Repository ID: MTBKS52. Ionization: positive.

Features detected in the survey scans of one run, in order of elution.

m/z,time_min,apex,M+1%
641.124,14.50,1.3e1,-
634.619,14.50,5.1e0,-
542.203,14.51,2.1e1,-
582.226,14.52,1.2e1,-
632.601,14.52,6.1e0,-
101.012,14.53,9.9e0,-
161.982,14.53,5.7e0,-
505.255,14.54,4.6e1,-
537.201,14.54,1.0e1,-
312.269,14.54,1.0e1,-
141.984,14.54,4.0e1,-
540.199,14.54,1.5e1,-
183.965,14.54,8.1e0,-
652.669,14.54,5.7e0,-
576.327,14.55,8.1e0,-
257.275,14.56,4.7e1,-
101.071,14.56,2.4e1,-
291.622,14.56,1.8e1,-
224.988,14.56,8.1e0,-
115.967,14.57,2.4e1,-
145.958,14.57,2.1e1,-
256.917,14.57,1.1e1,-
138.974,14.57,1.1e1,-
103.969,14.57,4.1e0,-
144.986,14.58,1.7e1,-
485.295,14.59,2.7e1,-
271.100,14.59,2.0e1,-
142.993,14.59,1.8e1,-
480.468,14.59,7.1e0,-
338.363,14.59,6.8e0,-
507.275,14.60,3.7e1,-
245.884,14.60,2.8e1,-
542.194,14.60,1.4e1,-
313.908,14.60,1.1e1,-
504.453,14.60,6.1e0,-
186.980,14.61,3.2e1,-
241.888,14.61,1.6e1,-
114.023,14.62,1.1e1,-
589.437,14.62,7.1e0,-
449.276,14.63,2.7e1,-
185.993,14.63,9.1e0,-
639.803,14.63,5.3e0,-
302.989,14.64,3.1e1,-
543.207,14.64,2.1e1,-
360.119,14.64,1.3e1,-
111.980,14.64,5.5e0,-
505.257,14.65,4.4e1,-
141.984,14.65,4.4e1,-
682.366,14.65,3.9e1,-
388.147,14.65,3.1e1,-
782.269,14.65,2.1e1,-
668.352,14.65,1.7e1,-
697.357,14.65,6.1e0,-
724.377,14.65,2.4e1,-
389.139,14.65,2.1e1,-
540.197,14.65,1.7e1,-
144.991,14.65,1.2e1,-
782.255,14.65,1.1e1,-
389.657,14.65,1.1e1,-
448.253,14.66,3.6e1,-
110.021,14.66,2.0e1,-
408.661,14.66,1.6e1,-
540.445,14.66,1.5e1,-
552.545,14.66,1.0e1,-
165.993,14.67,2.1e1,-
522.503,14.67,1.4e1,-
595.603,14.68,7.1e0,-
707.467,14.68,5.1e0,-
314.279,14.69,3.3e1,-
223.993,14.69,3.1e1,-
780.277,14.69,2.1e1,-
668.366,14.69,2.1e1,-
100.957,14.69,1.1e1,-
650.662,14.69,1.0e1,-
571.479,14.69,6.1e0,-
483.280,14.70,1.6e1,-
182.194,14.70,1.0e1,-
486.291,14.70,7.1e0,-
182.967,14.71,3.9e1,-
125.981,14.71,6.1e0,-
186.984,14.71,3.5e1,-
610.627,14.71,1.3e1,-
448.261,14.72,3.4e1,-
186.988,14.72,3.1e1,-
485.294,14.72,2.3e1,-
641.126,14.72,1.3e1,-
928.222,14.72,6.1e0,-
545.411,14.73,2.1e1,-
102.129,14.73,1.1e1,-
492.461,14.74,1.2e1,-
607.585,14.74,8.1e0,-
270.098,14.75,3.7e1,-
101.072,14.75,2.6e1,-
532.488,14.75,9.8e0,-
512.234,14.75,8.1e0,-
452.391,14.75,7.6e0,-
354.344,14.76,2.9e1,-
927.266,14.76,9.1e0,-
284.914,14.77,3.5e1,-
142.994,14.77,2.1e1,-
552.552,14.77,1.2e1,-
574.535,14.77,9.4e0,-
112.521,14.78,4.4e1,-
467.278,14.78,2.8e1,-
283.281,14.78,2.5e1,-
504.445,14.78,8.1e0,-
663.460,14.78,7.1e0,-
969.540,14.79,7.1e0,-
968.547,14.79,4.1e0,-
522.503,14.80,1.7e1,-
137.970,14.80,1.1e1,-
100.013,14.81,2.2e1,-
138.986,14.81,1.2e1,-
454.443,14.81,8.1e0,-
554.562,14.82,1.4e1,-
684.174,14.82,1.1e1,-
100.960,14.82,1.1e1,-
182.189,14.82,9.1e0,-
487.357,14.82,8.1e0,-
149.028,14.82,7.1e0,-
145.961,14.82,2.9e1,-
115.963,14.82,2.1e1,-
550.510,14.82,1.2e1,-
570.478,14.82,1.0e1,-
565.570,14.82,9.1e0,-
140.996,14.83,4.5e1,-
449.277,14.83,2.4e1,-
125.974,14.83,6.1e0,-
269.098,14.83,5.1e0,-
314.284,14.84,2.7e1,-
478.450,14.84,1.5e1,-
576.556,14.84,1.3e1,-
508.485,14.85,1.8e1,-
594.581,14.85,1.0e1,-
541.208,14.86,4.7e1,-
505.263,14.86,4.6e1,-
543.211,14.86,2.0e1,-
271.095,14.86,1.9e1,-
540.193,14.86,1.9e1,-
501.401,14.86,1.7e1,-
639.144,14.86,1.4e1,-
580.209,14.86,9.1e0,-
579.226,14.87,8.1e0,-
967.547,14.87,5.1e0,-
622.637,14.88,1.6e1,-
654.336,14.88,8.1e0,-
292.622,14.88,5.1e0,-
301.149,14.88,4.1e0,-
606.607,14.89,1.5e1,-
270.609,14.89,9.1e0,-
452.422,14.89,5.1e0,-
172.992,14.89,5.1e0,-
542.206,14.90,1.6e1,-
314.279,14.91,3.0e1,-
110.019,14.91,2.2e1,-
662.655,14.91,1.2e1,-
647.623,14.91,1.1e1,-
258.906,14.91,1.0e1,-
186.985,14.92,4.3e1,-
110.022,14.92,1.5e1,-
223.994,14.93,4.5e1,-
550.534,14.93,1.7e1,-
592.575,14.93,1.4e1,-
584.512,14.93,9.1e0,-
144.983,14.93,2.5e1,-
113.968,14.93,1.9e1,-
576.565,14.93,1.1e1,-
553.552,14.93,9.1e0,-
284.914,14.94,3.5e1,-
146.983,14.94,1.6e1,-
125.966,14.94,5.9e0,-
664.638,14.94,5.1e0,-
338.172,14.95,2.8e1,-
137.971,14.95,1.3e1,-
582.594,14.95,1.2e1,-
534.505,14.96,1.7e1,-
560.531,14.96,1.2e1,-
676.676,14.96,9.1e0,-
313.918,14.97,1.6e1,-
149.026,14.97,9.1e0,-
549.522,14.97,7.1e0,-
505.247,14.98,4.1e1,-
508.284,14.98,1.4e1,-
335.177,14.98,1.3e1,-
509.478,14.98,9.1e0,-
437.106,14.98,7.1e0,-
145.962,14.98,3.8e1,-
592.583,14.98,2.2e1,49
579.581,14.98,9.1e0,-
581.561,14.98,9.1e0,-
540.546,15.00,2.2e1,-
452.400,15.00,1.2e1,-
550.539,15.01,2.2e1,-
102.127,15.01,1.3e1,-
642.481,15.01,9.1e0,-
535.506,15.01,8.8e0,-
311.269,15.02,1.6e1,-
114.018,15.03,2.3e1,-
656.629,15.03,1.0e1,-
179.998,15.03,1.0e1,-
633.584,15.03,6.4e0,-
520.509,15.03,1.7e1,-
596.612,15.03,1.4e1,-
302.984,15.04,2.5e1,-
110.018,15.04,2.4e1,-
156.994,15.04,2.0e1,-
480.449,15.04,1.4e1,-
391.345,15.04,1.3e1,-
700.653,15.04,1.1e1,-
541.560,15.04,1.1e1,-
182.200,15.04,1.0e1,-
256.920,15.05,2.5e1,-
572.529,15.05,1.1e1,-
185.996,15.05,9.5e0,-
513.532,15.05,8.1e0,-
284.919,15.06,4.7e1,-
145.958,15.06,4.5e1,-
453.792,15.07,2.7e1,-
100.960,15.07,2.3e1,-
648.631,15.07,2.0e1,-
286.909,15.08,2.0e1,-
508.490,15.08,1.7e1,-
449.258,15.08,1.5e1,-
337.264,15.08,1.1e1,-
468.455,15.08,1.0e1,-
686.675,15.08,6.1e0,-
314.279,15.09,2.3e1,-
113.970,15.09,1.5e1,-
498.503,15.09,1.2e1,-
510.508,15.10,2.5e1,-
639.171,15.10,1.6e1,-
142.994,15.11,4.2e1,-
110.021,15.11,3.4e1,-
546.522,15.11,1.4e1,-
512.533,15.11,1.4e1,-
183.969,15.11,1.3e1,-
102.087,15.11,7.1e0,-
147.951,15.12,1.3e1,-
689.694,15.12,6.1e0,-
522.511,15.13,2.7e1,-
485.292,15.13,2.0e1,-
560.525,15.13,1.8e1,-
605.573,15.13,1.1e1,-
456.475,15.13,7.1e0,-
634.645,15.14,2.0e1,-
480.460,15.14,1.8e1,-
619.599,15.14,1.6e1,-
650.648,15.14,1.4e1,-
537.530,15.14,1.1e1,-
927.264,15.14,1.0e1,-
109.521,15.14,8.8e0,-
338.345,15.14,3.1e1,-
100.963,15.14,2.1e1,-
538.535,15.14,2.1e1,-
576.553,15.14,2.1e1,-
494.482,15.14,1.7e1,-
542.218,15.14,1.3e1,-
111.280,15.14,1.2e1,-
291.622,15.14,8.1e0,-
341.920,15.14,8.1e0,-
451.803,15.14,6.1e0,-
447.251,15.15,1.6e1,-
607.574,15.15,1.1e1,-
242.889,15.15,7.1e0,-
117.963,15.16,2.3e1,-
498.498,15.16,1.9e1,-
546.508,15.16,1.6e1,-
635.627,15.16,1.2e1,-
545.490,15.16,7.1e0,-
664.677,15.16,7.1e0,-
240.889,15.16,6.4e0,-
102.510,15.17,1.6e1,-
102.131,15.17,1.4e1,-
182.199,15.17,1.0e1,-
101.510,15.18,3.9e1,-
114.018,15.18,2.6e1,-
313.910,15.18,2.0e1,-
588.532,15.18,1.2e1,-
154.965,15.18,1.0e1,-
562.544,15.19,2.2e1,-
582.599,15.19,1.8e1,-
715.198,15.19,1.3e1,-
381.208,15.19,1.3e1,-
637.661,15.19,1.2e1,-
577.561,15.19,1.2e1,-
295.895,15.19,9.5e0,-
453.788,15.20,3.8e1,-
566.563,15.20,2.6e1,-
646.627,15.20,1.3e1,-
246.885,15.20,1.2e1,-
632.622,15.20,2.0e1,62
554.549,15.20,1.7e1,-
128.958,15.20,1.0e1,-
241.892,15.21,2.7e1,-
110.023,15.21,2.3e1,-
103.960,15.21,1.9e1,-
610.636,15.21,1.5e1,-
662.671,15.21,1.5e1,-
616.579,15.22,1.7e1,-
521.492,15.22,1.4e1,-
505.262,15.22,1.4e1,-
702.679,15.22,1.1e1,-
471.328,15.22,1.1e1,-
458.769,15.22,1.0e1,-
736.110,15.22,6.1e0,-
536.522,15.23,3.3e1,-
523.496,15.23,1.3e1,-
295.890,15.23,1.2e1,-
145.959,15.24,3.9e1,-
652.678,15.24,2.0e1,-
537.519,15.24,1.5e1,-
109.523,15.24,6.1e0,-
308.297,15.25,2.2e1,-
494.816,15.25,2.2e1,-
258.915,15.25,1.8e1,-
567.588,15.25,1.6e1,-
624.656,15.25,1.6e1,-
630.611,15.25,1.3e1,-
541.209,15.25,3.5e1,-
550.536,15.25,3.3e1,-
568.591,15.25,2.3e1,-
552.546,15.26,2.4e1,-
167.988,15.26,2.3e1,-
604.574,15.26,1.9e1,-
580.215,15.26,1.8e1,-
586.533,15.26,1.4e1,-
102.509,15.26,1.3e1,-
617.591,15.26,1.2e1,-
453.794,15.27,2.8e1,-
508.496,15.27,1.9e1,-
674.648,15.28,1.3e1,-
694.723,15.28,9.1e0,-
105.959,15.28,6.1e0,-
131.532,15.28,5.6e0,-
101.012,15.29,3.5e1,-
512.522,15.29,2.2e1,-
495.475,15.29,7.4e0,-
371.104,15.30,4.4e1,-
645.610,15.30,1.2e1,-
539.556,15.31,1.9e1,-
584.202,15.31,1.4e1,-
154.975,15.31,1.3e1,-
533.493,15.31,1.2e1,-
136.021,15.31,9.1e0,-
172.989,15.31,9.1e0,-
594.608,15.31,2.6e1,-
561.136,15.31,2.1e1,-
579.586,15.31,1.8e1,-
498.498,15.31,1.4e1,-
676.689,15.31,1.1e1,-
165.991,15.32,4.1e1,-
494.476,15.32,1.9e1,-
102.132,15.32,1.9e1,-
660.622,15.32,1.7e1,-
650.657,15.32,1.6e1,-
542.193,15.32,9.1e0,-
521.490,15.32,8.1e0,-
634.636,15.33,2.0e1,-
182.198,15.33,1.7e1,-
183.973,15.33,1.4e1,-
640.561,15.33,9.1e0,-
111.609,15.33,4.1e0,-
145.961,15.34,4.4e1,-
186.986,15.34,4.3e1,-
580.580,15.34,2.5e1,-
605.593,15.34,1.3e1,-
137.970,15.34,1.1e1,-
454.771,15.34,7.1e0,-
541.205,15.35,2.3e1,-
596.630,15.35,1.8e1,-
113.969,15.35,1.7e1,-
113.521,15.35,1.5e1,-
635.633,15.35,1.4e1,-
101.967,15.35,1.2e1,-
715.199,15.36,1.4e1,-
172.981,15.36,1.3e1,-
258.904,15.36,1.1e1,-
178.993,15.36,8.1e0,-
710.671,15.36,6.6e0,-
538.537,15.36,3.3e1,-
548.529,15.36,3.1e1,-
563.545,15.36,1.6e1,-
501.394,15.36,1.2e1,-
111.838,15.36,7.3e0,-
566.571,15.37,2.9e1,-
256.922,15.37,2.9e1,-
313.909,15.37,1.9e1,-
100.957,15.37,1.7e1,-
702.539,15.37,8.1e0,-
467.294,15.38,1.2e1,-
555.575,15.38,1.1e1,-
720.698,15.38,8.1e0,-
284.919,15.39,4.4e1,-
115.968,15.39,4.3e1,-
142.991,15.39,3.8e1,-
156.994,15.39,2.0e1,-
511.501,15.39,1.3e1,-
693.692,15.39,1.3e1,-
524.524,15.40,3.5e1,-
576.555,15.40,3.0e1,43
